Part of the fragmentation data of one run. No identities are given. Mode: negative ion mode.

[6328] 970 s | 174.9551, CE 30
111.004=0.033 118.965=0.080 129.020=0.020 130.017=0.028 132.980=0.031 146.961=1.000 148.024=0.017 154.991=0.077 160.976=0.098 174.955=0.122

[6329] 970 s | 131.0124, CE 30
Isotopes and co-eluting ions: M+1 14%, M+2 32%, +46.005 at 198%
65.954=0.346 72.951=0.387 115.871=0.385 131.012=1.000

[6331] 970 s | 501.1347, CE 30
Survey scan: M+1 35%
460.992=0.007 501.140=1.000

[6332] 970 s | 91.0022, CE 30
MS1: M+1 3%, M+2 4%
51.325=0.941 66.754=1.000

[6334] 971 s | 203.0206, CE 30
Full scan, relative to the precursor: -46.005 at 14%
96.958=0.013 129.020=0.074 130.017=0.190 148.028=0.011 156.018=0.013 157.015=0.362 158.011=1.000 160.027=0.019 182.985=0.021

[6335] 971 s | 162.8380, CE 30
89.003=0.035 92.994=0.034 116.999=0.010 118.991=0.155 130.017=0.028 131.012=0.038 142.991=0.041 144.031=0.018 162.838=1.000

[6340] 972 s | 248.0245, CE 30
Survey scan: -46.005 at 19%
103.000=0.207 173.027=0.139 174.024=0.864 175.019=0.514 184.001=0.170 201.022=0.196 202.020=1.000 203.015=0.660 218.031=0.258 219.026=0.214

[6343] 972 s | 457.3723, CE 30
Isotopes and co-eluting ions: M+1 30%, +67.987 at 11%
189.093=0.031 295.246=0.079 313.257=0.164 331.269=0.189 367.307=0.079 376.988=0.028 385.315=0.627 386.315=0.073 416.987=0.039 457.371=1.000

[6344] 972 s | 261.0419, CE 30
129.020=0.261 130.017=1.000 131.012=0.591 216.038=0.025 217.033=0.174 218.031=0.252 219.027=0.037 243.031=0.096 244.026=0.085 261.040=0.093

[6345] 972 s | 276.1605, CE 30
130.017=0.252 131.012=0.400 144.031=0.133 145.028=0.184 192.990=0.026 232.047=0.105 233.043=0.069 234.187=0.031 258.042=0.026 276.159=1.000

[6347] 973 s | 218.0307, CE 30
86.009=0.026 87.005=0.062 144.031=0.047 145.028=0.041 171.030=0.011 172.027=0.138 173.022=0.141 200.019=0.026 201.016=0.013 218.031=1.000

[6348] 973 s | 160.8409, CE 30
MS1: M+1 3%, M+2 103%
99.043=0.021 105.016=0.014 116.927=0.049 130.015=0.013 131.012=0.010 131.983=0.024 132.980=0.053 142.925=0.011 146.959=0.013 160.840=1.000

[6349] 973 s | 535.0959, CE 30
69.097=0.007 89.997=0.007 94.979=0.013 160.982=0.007 288.772=0.007 413.975=0.008 489.380=0.078 499.124=0.009 535.100=1.000

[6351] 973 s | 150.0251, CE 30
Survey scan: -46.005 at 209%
104.019=0.697 105.016=1.000 129.020=0.049 130.016=0.597 131.012=0.621 150.023=0.075

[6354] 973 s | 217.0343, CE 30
86.008=0.051 87.005=0.058 143.035=0.022 144.031=0.071 171.030=0.067 172.027=0.201 197.003=0.014 199.023=0.025 200.019=0.038 217.033=1.000

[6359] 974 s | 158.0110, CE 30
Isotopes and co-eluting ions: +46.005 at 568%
70.997=0.029 86.992=0.027 92.994=0.041 102.988=0.084 105.016=0.028 114.988=0.132 129.020=0.100 130.017=1.000 131.012=0.979 158.011=0.249

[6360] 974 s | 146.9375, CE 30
55.788=0.538 97.412=0.472 102.947=1.000 119.231=0.468

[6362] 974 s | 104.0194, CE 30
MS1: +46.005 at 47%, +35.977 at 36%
69.626=0.488 71.436=1.000 90.807=0.597

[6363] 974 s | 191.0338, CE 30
58.993=0.128 87.924=0.055 102.947=1.000 103.919=0.045 111.007=0.036 130.016=0.055 142.991=0.024 146.937=0.340 160.840=0.062 170.988=0.047

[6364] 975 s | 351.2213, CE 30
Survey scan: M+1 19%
96.959=0.042 206.987=0.005 219.026=0.023 226.992=0.013 246.999=0.016 289.033=0.007 290.987=0.016 310.993=0.008 351.222=1.000

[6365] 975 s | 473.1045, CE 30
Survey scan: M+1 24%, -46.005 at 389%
215.051=0.797 243.178=0.191 307.076=0.793 328.987=0.318 348.991=0.348 383.110=1.000 412.986=0.190 427.101=0.651 432.988=0.291 452.995=0.304

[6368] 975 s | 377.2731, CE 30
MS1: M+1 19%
58.905=0.425 76.969=0.434 186.173=0.423 222.194=0.528 233.003=0.565 268.985=0.482 285.126=0.718 292.984=0.809 316.982=1.000 359.035=0.512

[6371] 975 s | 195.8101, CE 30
69.976=0.109 92.927=0.039 130.991=0.421 154.991=0.040 160.840=1.000 164.835=0.060 174.999=0.061 176.901=0.034 177.015=0.040 195.810=0.910

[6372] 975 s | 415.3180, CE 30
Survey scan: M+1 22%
96.087=0.079 102.054=1.000 147.047=0.078 250.994=0.162 271.001=0.107 311.305=0.082 314.984=0.076 325.322=0.082 394.977=0.135 397.055=0.100

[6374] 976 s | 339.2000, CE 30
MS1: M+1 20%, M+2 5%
183.009=0.005 271.230=0.008 339.203=1.000

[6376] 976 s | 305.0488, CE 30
130.017=0.166 131.012=0.148 155.143=0.169 173.027=0.360 174.024=1.000 175.019=0.396 262.038=0.141 264.992=0.144 287.039=0.543 288.033=0.454

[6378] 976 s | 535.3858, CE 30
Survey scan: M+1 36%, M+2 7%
94.979=0.151 151.044=0.060 366.979=0.074 371.420=0.066 390.980=0.086 414.983=0.083 489.380=1.000 490.388=0.124 494.993=0.106

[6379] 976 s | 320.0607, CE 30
131.012=0.268 145.028=0.229 174.024=0.840 175.019=1.000 188.039=0.390 189.037=0.463 276.055=0.387 288.034=0.398 301.052=0.445 302.051=0.943

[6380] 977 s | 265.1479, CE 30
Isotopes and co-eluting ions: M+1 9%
96.958=0.182 103.000=0.066 112.984=0.056 131.013=0.061 133.016=0.034 175.019=0.051 219.026=0.084 244.983=0.033 247.021=0.049 265.148=1.000

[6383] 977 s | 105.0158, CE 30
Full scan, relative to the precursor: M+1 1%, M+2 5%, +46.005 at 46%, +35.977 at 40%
53.058=0.099 66.325=0.111 69.720=1.000 78.256=0.118 84.306=0.106

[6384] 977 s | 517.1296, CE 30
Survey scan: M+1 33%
108.021=0.027 417.149=0.035 429.151=0.024 431.131=0.020 445.143=0.430 446.150=0.069 472.136=0.054 473.140=1.000 474.147=0.165 517.133=0.302

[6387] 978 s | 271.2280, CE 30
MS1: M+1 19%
59.012=0.010 83.049=0.011 186.997=0.010 204.988=0.009 210.999=0.012 225.222=0.017 226.225=0.006 231.005=0.007 253.215=0.011 271.229=1.000

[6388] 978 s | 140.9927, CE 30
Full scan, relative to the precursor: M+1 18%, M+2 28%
57.150=0.211 70.740=1.000 75.546=0.219 90.036=0.222

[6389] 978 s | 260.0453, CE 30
128.024=0.056 129.020=0.614 130.017=1.000 131.012=0.295 216.039=0.097 217.036=0.275 218.031=0.097 242.035=0.073 243.031=0.135 260.046=0.070

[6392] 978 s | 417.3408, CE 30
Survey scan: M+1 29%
70.978=0.290 94.979=0.285 102.054=0.202 149.027=1.000 269.002=0.201 336.992=0.202 340.379=0.163 345.249=0.429 356.979=0.152 376.981=0.171

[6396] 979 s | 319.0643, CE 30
173.027=0.411 174.024=1.000 175.019=0.390 188.038=0.711 214.995=0.618 278.989=0.435 287.039=0.413 288.034=0.374 301.056=0.529 302.050=0.479

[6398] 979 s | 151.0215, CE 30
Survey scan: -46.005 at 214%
89.004=0.038 94.979=0.035 104.019=0.178 105.016=1.000 130.015=0.114 131.012=0.626

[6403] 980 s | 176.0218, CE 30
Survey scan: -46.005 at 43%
70.950=0.092 92.995=0.341 113.001=0.347 118.965=0.149 130.016=0.296 131.013=0.193 146.011=0.087 146.961=1.000 160.976=0.098 176.022=0.352

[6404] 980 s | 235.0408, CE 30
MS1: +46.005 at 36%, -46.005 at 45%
89.004=0.283 102.003=0.193 103.000=1.000 174.024=0.144 188.039=0.172 189.036=0.375 214.995=0.227 217.036=0.387 218.031=0.520 235.043=0.117

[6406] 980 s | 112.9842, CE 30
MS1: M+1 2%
50.072=0.019 55.485=0.017 56.390=0.017 58.867=0.021 68.994=1.000 71.679=0.044 79.524=0.023 98.274=0.023 108.550=0.020 112.985=0.043

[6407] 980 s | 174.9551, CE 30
111.005=0.031 118.965=0.063 129.020=0.037 130.015=0.040 130.874=0.018 146.959=1.000 147.963=0.024 154.992=0.081 160.975=0.098 174.956=0.144

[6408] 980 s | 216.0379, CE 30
86.008=0.107 87.005=0.040 133.009=0.035 143.035=0.055 152.996=0.036 171.030=0.185 195.007=0.021 197.003=0.030 199.022=0.065 216.038=1.000

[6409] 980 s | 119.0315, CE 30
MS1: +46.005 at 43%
52.778=0.646 52.950=0.568 58.301=0.584 64.931=0.556 71.498=1.000 77.293=0.573 78.560=0.582

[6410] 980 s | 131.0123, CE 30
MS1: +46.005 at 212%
56.153=1.000

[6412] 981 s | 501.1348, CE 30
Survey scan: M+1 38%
51.066=0.006 103.005=0.007 113.935=0.006 316.998=0.008 342.901=0.008 440.977=0.009 501.140=1.000

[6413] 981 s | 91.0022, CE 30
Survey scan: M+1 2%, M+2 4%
71.285=1.000 78.445=0.362

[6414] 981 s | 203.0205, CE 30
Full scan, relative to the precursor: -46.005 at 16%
69.927=0.017 96.958=0.011 129.020=0.082 130.017=0.186 156.019=0.015 157.015=0.365 158.011=1.000 160.027=0.023 182.988=0.026

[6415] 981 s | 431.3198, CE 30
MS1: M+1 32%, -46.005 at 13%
104.104=0.345 134.882=0.406 149.025=1.000 194.052=0.372 243.006=0.465 350.985=0.548 390.980=0.875

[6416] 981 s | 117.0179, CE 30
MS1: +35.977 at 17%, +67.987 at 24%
55.016=0.239 73.028=1.000 77.044=0.240 99.924=0.467 109.097=0.269

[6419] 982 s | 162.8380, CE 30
89.003=0.027 92.995=0.027 116.998=0.012 118.992=0.147 130.017=0.020 131.012=0.030 132.880=0.009 142.991=0.045 159.916=0.011 162.838=1.000

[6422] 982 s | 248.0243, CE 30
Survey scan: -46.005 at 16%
103.000=0.198 173.026=0.180 174.024=0.871 175.019=0.532 184.002=0.158 201.021=0.212 202.020=1.000 203.014=0.627 218.031=0.317 219.026=0.191

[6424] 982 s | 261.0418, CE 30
129.020=0.256 130.017=1.000 131.012=0.605 216.039=0.031 217.033=0.170 218.031=0.276 219.027=0.034 243.031=0.096 244.026=0.101 261.040=0.098

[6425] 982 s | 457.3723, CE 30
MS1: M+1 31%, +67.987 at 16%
135.047=0.028 295.247=0.069 313.257=0.201 331.268=0.190 367.305=0.102 385.315=0.542 386.315=0.081 396.988=0.024 416.979=0.023 457.371=1.000

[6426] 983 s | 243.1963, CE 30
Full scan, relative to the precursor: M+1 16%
59.012=1.000 128.996=0.021 146.961=0.051 174.956=0.079 181.159=0.060 202.993=0.036 223.000=0.037 225.148=0.122 226.151=0.028 243.197=0.234

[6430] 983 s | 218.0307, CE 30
86.009=0.025 87.005=0.064 144.031=0.045 145.029=0.039 171.030=0.015 172.027=0.145 173.022=0.127 200.019=0.017 201.016=0.012 218.031=1.000

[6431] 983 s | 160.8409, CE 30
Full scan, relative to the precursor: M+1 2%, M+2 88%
99.043=0.021 101.023=0.014 105.015=0.014 116.927=0.034 120.990=0.015 131.983=0.020 132.980=0.038 140.996=0.011 146.961=0.009 160.840=1.000

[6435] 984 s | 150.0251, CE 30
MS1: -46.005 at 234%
63.976=0.047 68.994=0.076 70.055=0.157 78.999=0.069 92.927=0.057 104.019=0.574 105.016=1.000 130.016=0.446 131.012=0.751 150.023=0.063

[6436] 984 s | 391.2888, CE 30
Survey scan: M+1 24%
53.004=0.131 69.002=0.116 76.969=0.154 94.980=0.148 266.987=1.000 286.993=0.531 327.234=0.158 330.983=0.136 370.999=0.186

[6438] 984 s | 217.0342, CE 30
86.008=0.061 87.005=0.063 131.012=0.011 143.035=0.021 144.031=0.056 171.030=0.069 172.027=0.196 199.022=0.016 200.020=0.023 217.033=1.000

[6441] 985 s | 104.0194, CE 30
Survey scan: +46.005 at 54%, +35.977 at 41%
64.692=0.448 71.239=1.000

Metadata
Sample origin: Homo sapiens
Acquired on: Agilent 6545 QTOF
Extract: 80% methanol
Genotype: KDM2B knockdown (shKDM2B)
Strain: MDA-MB-231
Material: breast cancer cells
Sample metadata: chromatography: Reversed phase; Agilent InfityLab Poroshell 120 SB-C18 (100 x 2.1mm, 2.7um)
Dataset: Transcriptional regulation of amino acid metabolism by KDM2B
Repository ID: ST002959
